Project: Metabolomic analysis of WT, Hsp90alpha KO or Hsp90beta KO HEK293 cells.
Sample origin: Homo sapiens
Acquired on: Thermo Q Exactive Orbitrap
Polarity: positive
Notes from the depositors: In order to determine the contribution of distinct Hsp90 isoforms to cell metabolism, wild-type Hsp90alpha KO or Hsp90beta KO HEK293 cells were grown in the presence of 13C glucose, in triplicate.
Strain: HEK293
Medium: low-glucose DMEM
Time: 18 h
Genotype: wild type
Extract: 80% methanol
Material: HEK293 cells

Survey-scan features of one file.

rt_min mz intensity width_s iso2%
9.46 326.085 9.3e4 13 -
9.46 147.022 7.5e4 10 -
9.46 320.065 4.5e4 11 -
9.46 80.948 4.0e4 36 -
9.46 113.107 3.9e4 56 -
9.46 134.071 3.6e4 42 -
9.48 375.198 9.6e4 12 -
9.48 341.086 7.7e4 6 -
9.48 219.134 5.8e4 10 -
9.48 235.080 5.4e4 10 -
9.48 102.131 5.1e4 18 -
9.48 202.122 4.7e4 59 -
9.48 168.123 4.7e4 81 -
9.48 195.123 4.4e4 53 -
9.48 252.144 3.7e4 55 -
9.48 213.054 3.4e4 5 -
9.48 864.381 3.2e4 9 -
9.50 213.098 2.0e5 12 -
9.50 114.055 8.8e4 12 -
9.50 176.029 7.7e4 6 -
9.50 271.060 6.6e4 6 -
9.50 132.116 5.4e4 5 -
9.50 205.118 5.3e4 9 -
9.50 786.162 4.9e4 10 -
9.50 286.139 3.8e4 21 -
9.50 76.076 3.7e4 78 -
9.50 247.057 3.2e4 5 -
9.50 430.229 3.1e4 11 -
9.50 113.034 2.9e4 12 -
9.52 410.176 6.2e4 7 -
9.52 307.098 5.2e4 5 -
9.52 293.053 4.6e4 6 -
9.52 228.072 4.5e4 10 -
9.52 224.058 3.7e4 9 -
9.52 138.102 3.6e4 41 -
9.52 365.146 3.6e4 5 -
9.54 307.110 2.6e5 7 -
9.54 411.161 2.5e5 7 -
9.54 283.102 1.3e5 9 -
9.54 154.097 7.8e4 85 -
